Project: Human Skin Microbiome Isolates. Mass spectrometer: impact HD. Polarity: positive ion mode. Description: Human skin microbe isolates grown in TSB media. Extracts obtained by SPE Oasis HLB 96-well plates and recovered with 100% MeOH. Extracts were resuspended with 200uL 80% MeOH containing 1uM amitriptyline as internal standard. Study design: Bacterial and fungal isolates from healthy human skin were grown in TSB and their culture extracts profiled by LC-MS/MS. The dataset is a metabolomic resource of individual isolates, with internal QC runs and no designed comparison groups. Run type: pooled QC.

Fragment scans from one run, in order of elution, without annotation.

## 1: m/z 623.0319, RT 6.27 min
# mass height
125.964 425
269.922 445
287.935 457
289.930 751
290.915 503
291.925 538
311.936 404
329.946 436
331.943 1333
333.940 480
351.950 1027
353.946 462
373.956 482
393.963 2384
395.960 459
413.971 1757
415.966 1545
455.982 2380
457.978 643
475.990 2723
477.986 3696
478.983 400
540.004 9999
541.008 1010
558.014 3488
623.031 8614

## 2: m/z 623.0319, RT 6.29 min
# mass height
125.965 396
269.924 577
274.917 350
287.935 558
289.931 849
290.915 477
291.927 438
309.941 346
311.936 362
329.948 387
331.944 1510
333.940 481
351.950 920
352.936 390
353.944 470
373.955 539
391.967 359
393.963 2500
395.958 424
411.975 368
413.972 1609
415.967 1527
455.982 2172
457.979 695
475.990 2656
477.985 3997
478.981 355
540.004 9999
541.006 980
558.015 3448
623.031 8711

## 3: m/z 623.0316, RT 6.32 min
# mass height
125.965 387
269.924 410
274.918 356
287.936 533
289.931 622
290.915 405
291.927 424
309.939 348
311.936 359
329.948 483
331.943 1256
333.939 380
351.950 913
352.935 368
353.946 474
373.956 553
393.963 2685
395.959 517
413.970 1505
415.967 1474
455.983 2041
457.977 651
475.989 2514
477.985 4063
478.986 376
494.000 333
540.004 9999
541.005 1010
558.015 3076
623.031 8769

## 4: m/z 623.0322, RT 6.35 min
# mass height
125.964 396
269.924 455
274.918 372
287.935 370
289.930 785
290.915 509
291.926 480
309.940 364
311.936 383
329.947 495
331.943 1371
333.939 380
349.955 424
351.952 1105
353.946 549
373.956 427
393.963 2528
395.960 437
413.971 1653
415.966 1470
455.983 2506
457.978 705
475.989 2553
477.985 4049
478.984 384
540.004 9999
541.007 958
558.016 3609
623.032 9260

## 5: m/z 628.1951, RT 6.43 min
# mass height
73.012 622
149.021 624
167.033 976
207.013 771
223.046 4711
224.047 1173
225.027 2519
226.027 763
227.021 362
266.986 1019
281.039 1457
282.039 407
283.249 449
284.997 5205
285.997 1515
286.993 561
297.071 609
299.050 6367
300.047 1725
301.047 1355
303.009 1183
341.007 761
355.061 9999
356.060 4108
357.059 2329
358.058 694
359.018 2466
360.016 634
361.014 1001
371.092 1787
372.093 1083
373.076 577
374.079 305
429.083 944
430.081 377
625.037 1183

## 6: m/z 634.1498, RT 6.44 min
# mass height
73.012 389
223.050 780
224.048 621
225.045 1299
226.029 484
226.045 597
227.021 367
268.980 254
284.994 752
286.003 240
286.994 650
287.996 537
288.997 254
299.050 1035
300.052 512
301.046 667
302.050 470
303.041 265
355.066 921
356.064 1003
357.057 1359
358.062 1278
359.056 297
360.016 279
361.017 766
373.085 247
374.088 258
431.075 360
634.151 9999

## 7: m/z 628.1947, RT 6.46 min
# mass height
73.012 1117
91.026 503
149.021 843
167.033 699
207.014 521
223.046 4494
224.046 1175
225.025 3066
226.025 792
266.984 1192
267.986 375
268.967 345
281.038 1166
282.038 337
284.997 4030
285.997 1300
286.995 857
297.071 417
299.049 4585
300.051 1532
301.049 687
303.007 688
341.008 715
355.061 9999
356.061 3564
357.057 1715
358.060 366
359.018 2722
360.019 969
361.016 526
371.091 1239
372.093 745
373.078 467
429.083 801
430.084 493
625.034 328

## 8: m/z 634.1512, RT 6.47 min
# mass height
91.024 201
167.034 329
207.015 197
223.048 1046
224.046 492
225.043 743
226.032 345
227.023 408
228.024 237
269.980 253
270.969 195
282.037 243
284.038 289
284.997 468
285.996 1002
286.996 737
287.992 556
288.993 251
299.051 410
300.052 994
301.048 888
302.044 627
355.059 834
356.063 1075
357.058 1759
358.061 1366
359.054 626
360.016 319
361.018 486
362.018 263
363.015 217
372.087 402
373.096 271
374.091 235
432.084 223
634.151 9999

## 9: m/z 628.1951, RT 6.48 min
# mass height
73.011 1108
91.026 503
149.021 887
167.033 937
207.014 737
223.046 5517
224.047 1346
225.026 4057
226.026 884
266.984 1371
281.037 1722
282.040 682
283.032 366
284.997 5624
285.998 1747
286.994 983
297.071 358
299.049 5873
300.050 1748
301.047 1241
303.008 776
341.006 564
342.007 422
355.061 9999
356.063 4074
357.058 2013
358.057 638
359.020 2634
360.020 1034
361.014 536
371.093 1731
372.092 670
373.071 547
429.078 762
430.080 450
625.037 775

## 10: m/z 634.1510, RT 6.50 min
# mass height
73.013 330
149.019 272
223.046 531
224.046 589
225.025 541
225.043 909
226.046 467
227.023 573
237.094 240
266.996 346
268.980 314
281.036 534
284.036 410
284.997 854
285.999 752
286.996 1312
287.998 438
288.995 365
299.053 1062
300.047 989
301.049 499
302.049 326
305.010 262
311.283 288
355.060 851
356.063 1623
357.059 2275
358.062 1721
359.057 685
360.018 272
361.017 854
362.022 579
363.015 243
372.099 381
373.085 256
634.149 9999

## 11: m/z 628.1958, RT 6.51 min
# mass height
73.012 1694
91.025 859
149.020 1033
167.033 1005
207.013 691
223.046 6454
224.045 1250
225.026 3974
226.028 870
227.024 494
266.986 1420
267.984 506
268.966 547
281.037 1655
284.998 6406
285.997 1433
286.997 954
297.070 666
299.049 5991
300.051 1922
301.046 1431
303.009 641
341.009 877
342.013 476
355.061 9999
356.061 4772
357.059 2846
358.061 520
359.019 3466
360.020 1161
361.019 664
371.093 2065
372.093 744
373.079 618
429.083 552
625.036 1097

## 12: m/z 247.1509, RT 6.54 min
# mass height
83.028 535
98.029 603
107.031 504
120.053 1199
124.060 9999
125.061 473
148.062 2023
153.042 279
154.049 1025
165.093 364
189.095 347

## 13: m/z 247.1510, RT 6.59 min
# mass height
83.028 316
107.032 727
120.053 1097
124.059 9999
125.063 509
148.062 2536
149.066 232
154.049 341
165.088 682
172.091 282

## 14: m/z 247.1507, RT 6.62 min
# mass height
98.028 229
107.031 747
120.053 1423
124.060 9999
125.068 275
148.063 1990
154.049 696
165.091 844
189.092 318

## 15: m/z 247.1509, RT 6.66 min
# mass height
83.028 316
98.030 292
103.025 338
107.030 465
120.053 1128
124.060 9999
125.061 419
148.062 2392
150.032 241
154.051 457
165.091 535
186.062 224

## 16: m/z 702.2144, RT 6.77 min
# mass height
73.012 941
91.026 409
149.020 787
167.032 823
194.983 4858
223.046 4763
224.045 946
225.026 2438
226.030 528
266.987 818
281.038 1350
284.998 3215
285.998 1000
286.994 478
297.071 1152
299.050 5795
300.048 1285
301.049 724
303.012 467
341.009 1435
342.011 541
355.061 9999
356.061 3955
357.057 1990
358.061 673
359.019 5224
360.019 1642
361.015 1344
371.093 2077
372.097 691
373.075 487
429.083 2145
430.083 814
431.077 460
445.114 396
509.452 1178

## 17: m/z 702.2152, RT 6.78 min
# mass height
73.013 877
149.021 908
167.033 810
194.983 2553
207.012 390
223.046 4099
224.046 1034
225.026 2456
226.027 414
266.987 640
281.037 1783
284.996 3527
285.998 810
286.995 825
297.071 803
299.050 5410
300.053 1595
301.051 633
303.009 430
341.006 1534
355.060 9999
356.061 2978
357.059 1971
358.060 637
359.019 5063
360.021 1568
361.018 964
371.092 2063
372.094 851
373.081 652
374.082 391
429.081 1714
430.082 1016
431.079 540
445.114 626
509.454 534

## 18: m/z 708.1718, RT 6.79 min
# mass height
85.070 377
95.055 413
149.022 426
167.031 716
194.982 694
223.045 582
224.046 841
225.038 496
227.025 468
283.032 305
284.997 754
286.994 940
299.048 591
299.245 1108
300.051 703
301.048 1012
355.061 1396
356.061 1171
357.060 1739
358.059 1421
359.019 428
359.059 426
360.017 525
361.016 764
362.018 936
363.016 311
372.093 447
373.089 335
374.093 625
431.083 542
432.083 595
523.466 1122
535.473 815
537.487 3820
538.488 1413
708.174 9999

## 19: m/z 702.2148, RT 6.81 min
# mass height
73.011 690
149.020 913
167.033 1207
194.983 1869
207.013 480
223.046 4567
224.045 775
225.027 2363
266.985 1208
268.965 330
281.038 1172
284.997 3713
285.996 991
286.993 543
297.069 850
299.050 5698
300.050 1688
301.047 696
303.009 456
341.008 1514
342.009 412
355.060 9999
356.061 3955
357.058 1721
358.059 419
359.021 4794
360.018 1426
361.017 1083
371.093 1832
372.095 710
373.078 388
429.083 2666
430.083 823
431.079 513
445.113 531
509.453 394

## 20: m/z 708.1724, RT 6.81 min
# mass height
73.013 526
95.054 514
149.020 399
167.035 376
194.983 516
223.046 1409
224.046 1057
225.026 696
225.046 595
226.026 373
283.037 488
284.997 767
285.996 655
286.992 605
287.995 483
299.049 1007
299.245 1774
300.053 1100
301.049 969
355.061 918
356.061 2322
357.058 2444
358.059 1531
359.021 777
359.057 930
360.020 777
361.017 1244
362.016 674
363.011 435
431.087 524
523.473 1079
535.472 751
537.486 4071
538.490 1327
538.523 1059
708.171 9999

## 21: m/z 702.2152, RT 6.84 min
# mass height
73.012 786
91.025 609
149.021 796
167.033 1164
194.983 1910
223.046 4462
224.047 1104
225.026 2246
226.028 539
266.984 1041
267.985 431
281.038 1472
284.997 3418
285.997 1078
297.071 647
299.050 5829
300.050 1621
301.047 732
303.008 776
341.008 1235
342.009 450
355.061 9999
356.062 3244
357.059 2176
358.060 568
359.020 4558
360.018 1731
361.017 747
371.091 1908
372.091 809
373.089 428
429.084 2217
430.085 724
431.081 493
445.118 498
509.454 418

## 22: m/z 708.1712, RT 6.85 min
# mass height
85.069 831
95.055 393
123.089 628
194.984 670
223.047 563
224.047 741
225.045 643
227.025 417
285.000 598
285.998 530
286.993 553
287.989 446
299.051 1068
299.245 1923
300.052 449
301.047 860
302.045 866
311.282 423
355.062 1470
356.064 1182
357.059 1994
358.062 1027
359.024 560
359.063 563
360.018 750
361.018 854
362.014 872
363.015 589
373.084 476
374.088 488
431.085 690
523.472 1608
535.469 804
537.488 5822
538.490 1661
708.170 9999

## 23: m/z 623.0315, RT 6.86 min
# mass height
125.964 475
269.923 543
287.934 554
289.930 863
290.915 420
291.927 445
311.936 393
329.948 468
331.943 1365
333.940 393
351.950 948
352.935 373
353.947 504
373.956 488
391.969 362
393.964 2710
395.958 511
413.971 1639
415.966 1478
455.982 2084
457.978 739
475.989 2443
477.985 4018
478.982 395
540.004 9999
541.007 1024
558.015 3162
559.019 365
623.032 9063

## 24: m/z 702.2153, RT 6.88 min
# mass height
73.013 592
149.021 688
167.033 756
176.972 429
194.983 9999
223.045 3193
225.025 1647
266.975 429
267.988 434
281.039 694
282.042 649
284.997 2780
285.998 665
286.993 496
299.050 3022
299.249 931
300.052 919
301.043 745
311.282 530
341.005 1122
355.061 4934
356.062 2103
357.058 1111
359.018 2544
360.023 637
361.019 451
371.092 806
372.087 575
373.086 620
429.083 1590
430.081 446
509.456 2983
510.455 756
511.459 502
531.429 530
535.472 615

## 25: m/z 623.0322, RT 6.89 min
# mass height
267.926 363
269.922 596
287.934 503
289.930 708
290.915 428
291.927 456
309.940 438
311.935 376
329.948 492
331.944 1379
333.939 495
351.950 1035
353.947 520
373.956 489
391.968 372
393.964 2401
395.960 435
413.970 1763
415.966 1472
455.982 2087
457.979 732
475.990 2338
477.985 3856
478.980 407
540.004 9999
541.005 1025
558.015 3283
623.031 8932

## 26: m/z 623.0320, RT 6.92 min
# mass height
125.964 445
267.927 335
269.923 559
274.920 346
287.935 452
289.930 770
290.914 490
291.926 404
309.940 374
311.937 350
329.948 451
331.943 1440
333.939 407
349.956 426
351.952 1039
352.935 330
353.944 516
373.957 518
391.967 336
393.963 2538
395.960 387
411.976 335
413.970 1636
415.966 1361
455.982 2186
457.979 597
475.990 2490
477.986 3933
540.004 9999
541.006 815
558.016 3500
559.019 369
623.032 8194

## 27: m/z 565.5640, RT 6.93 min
# mass height
281.280 1345
282.267 8500
283.267 1863
284.274 393
299.296 1898
300.293 627
309.316 1485
310.299 9999
311.303 2873
312.307 309
327.325 1671
328.330 510
563.537 206
565.558 627

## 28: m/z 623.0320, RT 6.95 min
# mass height
125.964 420
269.923 495
274.919 378
287.935 471
289.931 830
290.915 485
291.926 428
311.936 385
329.949 466
331.943 1460
333.939 445
351.951 886
353.946 476
373.957 556
393.963 2472
395.959 451
413.970 1579
415.966 1479
455.983 2062
457.980 758
475.989 2413
477.985 4152
478.982 421
540.004 9999
541.007 969
558.016 3261
623.032 8900

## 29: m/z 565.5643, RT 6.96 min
# mass height
281.282 1677
282.266 9872
283.268 2639
284.275 434
299.294 2077
300.299 559
309.315 1395
310.299 9999
311.301 2427
327.327 1902
328.329 470
565.565 472

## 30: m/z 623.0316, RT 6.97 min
# mass height
125.965 386
245.921 353
269.923 432
287.933 405
289.931 752
290.914 490
291.925 420
311.937 401
329.948 409
331.944 1362
333.940 377
351.951 812
352.934 394
353.947 455
373.957 471
391.967 328
393.963 2454
395.959 420
411.976 325
413.971 1558
415.966 1377
455.983 1832
457.977 592
475.989 2209
477.985 3978
478.985 365
540.004 9999
541.005 858
558.015 2987
623.031 8431

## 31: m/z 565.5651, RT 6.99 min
# mass height
281.284 1747
282.266 9999
283.270 2392
284.278 305
299.293 2121
300.298 667
309.316 1446
310.299 9750
311.303 2929
327.326 1900
328.328 569
562.534 277
565.570 433

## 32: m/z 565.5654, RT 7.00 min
# mass height
281.282 1527
282.266 8949
283.271 1736
284.276 390
299.292 1573
300.298 447
309.316 1484
310.299 9999
311.303 1697
312.309 390
327.327 1623
328.329 231
562.533 209
565.563 456

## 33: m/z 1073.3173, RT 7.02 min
# mass height
149.020 637
167.033 616
221.067 313
223.047 1202
225.026 624
239.078 831
281.037 838
283.035 317
284.997 1249
285.994 284
297.071 654
299.049 3608
300.051 818
301.048 456
341.008 767
342.008 315
355.061 9999
356.062 3720
357.060 1813
358.059 536
359.020 3340
360.022 948
361.019 622
371.092 5165
372.093 1892
373.088 1070
415.030 387
416.026 313
429.082 4033
430.083 1582
431.081 949
432.078 297
445.113 2293
446.117 724
447.114 440
503.103 464

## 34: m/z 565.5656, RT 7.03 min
# mass height
281.282 1510
282.266 9970
283.271 2394
284.274 400
299.293 2016
300.294 399
309.314 1975
310.300 9999
311.303 2481
312.301 274
327.326 2170
328.330 543
565.559 394

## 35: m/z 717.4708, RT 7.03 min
# mass height
123.089 207
176.972 339
194.983 9999
195.987 323
196.988 327
523.469 1667
524.475 820
545.448 339
717.471 1237

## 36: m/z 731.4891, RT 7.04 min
# mass height
176.969 335
194.983 9999
195.987 484
537.486 1279
538.486 597
538.526 429
559.467 407
731.496 1034

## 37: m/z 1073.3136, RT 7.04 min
# mass height
73.012 372
149.021 529
167.033 572
221.066 303
223.047 1334
224.047 291
225.027 378
239.080 548
266.986 307
281.036 884
284.996 1149
297.070 681
299.050 2986
300.050 818
301.048 558
341.007 523
355.061 9999
356.063 2981
357.060 1803
358.058 368
359.020 3335
360.020 991
361.017 591
371.092 4687
372.093 1478
373.085 1074
415.029 626
416.031 281
429.082 3454
430.085 1095
431.081 1091
445.114 1720
446.115 753
447.111 435
503.105 674
504.104 278

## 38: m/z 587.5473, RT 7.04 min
# mass height
97.033 138
310.301 155
455.988 163
475.989 308
531.244 238
558.015 1722
585.431 314
585.481 262
587.547 9999

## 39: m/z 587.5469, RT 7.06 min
# mass height
393.961 243
455.982 257
475.178 209
475.989 385
558.012 1175
585.437 268
585.485 185
586.044 381
587.547 9999

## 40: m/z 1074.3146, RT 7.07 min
# mass height
73.012 457
149.021 323
167.033 706
223.046 1279
224.046 342
225.025 679
239.079 458
281.039 671
284.996 1276
285.997 324
297.069 610
299.049 2676
300.052 904
301.048 535
341.009 740
342.011 335
355.061 9999
356.063 3503
357.058 1833
358.059 302
359.019 3933
360.020 1008
361.021 468
371.093 4606
372.094 1494
373.089 877
374.075 359
415.033 443
429.082 3586
430.082 1534
431.084 1097
445.114 1451
446.116 526
447.108 386
503.105 444
504.107 301
